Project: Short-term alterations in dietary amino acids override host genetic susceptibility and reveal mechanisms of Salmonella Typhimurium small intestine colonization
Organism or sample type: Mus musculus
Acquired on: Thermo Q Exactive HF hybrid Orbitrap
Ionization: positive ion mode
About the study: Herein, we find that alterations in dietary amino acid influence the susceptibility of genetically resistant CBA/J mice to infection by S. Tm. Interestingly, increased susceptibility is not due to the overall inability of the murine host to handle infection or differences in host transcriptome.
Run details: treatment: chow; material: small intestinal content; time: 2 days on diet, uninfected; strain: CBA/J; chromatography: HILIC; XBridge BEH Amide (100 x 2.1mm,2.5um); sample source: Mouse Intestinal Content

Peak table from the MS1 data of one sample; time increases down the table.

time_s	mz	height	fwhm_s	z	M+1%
574	404.2139	5.2e5	7	-	-
574	91.0393	5.0e5	6	-	-
574	685.2398	4.0e5	4	-	-
574	519.1932	3.8e5	6	-	-
574	550.2341	3.7e5	7	1	29
574	525.2390	3.6e5	6	-	-
574	181.0707	3.6e5	5	-	-
574	127.0390	2.3e6	6	1	7
574	726.2660	7.1e5	7	-	-
575	156.0769	2.4e6	6	-	-
575	549.2140	6.7e5	6	1	22
575	320.1089	4.3e5	7	-	-
575	545.2206	3.6e5	6	1	35
575	145.0496	1.9e6	3	-	-
575	837.8892	1.0e6	4	2	76
575	248.1435	8.4e5	5	-	-
575	387.1986	5.2e5	8	1	14
575	260.0530	4.5e5	6	-	-
575	204.0868	5.3e5	6	-	-
575	345.2132	7.9e5	15	-	-
576	522.2212	8.7e5	2	-	-
576	278.0983	7.6e5	9	1	13
576	510.2437	6.5e5	6	-	-
576	146.1289	1.2e6	5	-	-
576	340.1615	8.3e5	7	-	-
576	492.1938	5.6e5	5	1	23
576	734.8857	5.4e5	4	-	-
576	452.1762	4.3e5	4	1	19
576	431.2363	4.1e5	6	-	-
576	458.1993	1.5e6	5	1	15
576	510.7455	4.4e5	5	-	-
577	341.1568	1.0e6	4	1	18
577	521.2107	8.4e5	4	-	-
577	434.1518	5.6e5	6	-	-
577	735.3869	4.5e5	4	-	-
577	448.1673	3.6e5	6	1	23
577	520.1880	3.6e5	8	-	-
577	261.1089	4.1e5	4	-	-
577	318.2023	5.4e5	5	1	22
578	365.1820	1.3e6	5	1	20
578	358.1972	6.2e5	5	-	-
578	386.2146	5.9e5	5	-	-
578	390.1619	4.6e5	9	-	-
578	359.1925	1.4e6	10	1	18
578	455.2249	3.9e5	5	-	-
578	400.2304	3.8e5	9	1	22
578	328.1615	3.8e5	6	-	-
579	274.1397	1.9e6	17	-	-
579	275.1601	6.6e5	5	1	11
579	579.2397	4.4e5	4	1	35
579	333.2132	1.2e6	4	1	13
579	303.1776	1.2e6	6	-	-
580	513.3090	7.6e5	6	2	54
580	226.0823	4.1e5	7	-	-
580	319.1249	2.1e6	6	-	-
580	752.8729	4.0e5	6	2	83
581	267.1565	8.4e5	5	-	-
581	677.8152	5.0e5	5	2	69
581	361.1830	4.0e5	7	-	-
581	257.1245	1.6e6	5	1	12
581	836.8947	7.8e5	6	-	-
581	846.8828	5.0e5	5	2	82
581	224.1758	4.1e5	7	-	-
582	368.1565	4.3e5	8	-	-
582	835.8919	2.0e6	6	2	79
582	331.1976	1.2e6	6	-	-
583	377.1303	1.1e6	6	1	14
583	415.2244	6.2e5	5	2	45
583	737.1209	3.7e5	5	2	61
583	346.2085	8.9e5	5	-	-
583	982.1574	3.6e5	7	3	148
584	276.1668	3.3e6	5	1	11
585	505.7566	4.5e5	5	2	52
585	358.1609	1.0e6	5	1	16
585	735.8307	5.6e5	5	-	-
586	286.1396	1.1e6	1	-	-
586	314.1711	1.2e6	5	1	16
586	324.0861	4.7e5	5	-	-
586	243.1090	2.2e6	5	-	-
586	735.3289	7.9e5	5	1	31
586	304.1868	8.9e5	6	1	16
587	344.1817	9.4e5	5	1	15
587	397.2560	6.1e5	6	1	21
587	726.2665	3.6e5	6	-	-
587	520.7964	9.2e5	4	2	48
587	430.2173	6.5e5	5	2	38
587	342.1409	3.0e6	8	1	15
587	260.1550	4.3e5	13	-	-
587	213.0984	3.4e6	3	1	9
587	304.1617	2.2e6	6	-	-
587	390.1620	5.0e5	7	-	-
588	248.1607	2.4e6	2	-	-
588	271.1038	5.4e5	6	1	14
588	358.2086	2.6e6	6	1	16
588	399.1447	4.0e5	6	1	21
589	522.8141	2.9e6	5	2	58
589	448.2404	1.4e6	5	1	20
589	388.1715	3.7e5	6	1	19
589	359.2038	1.5e6	7	-	-
589	118.0862	7.8e5	78	-	-
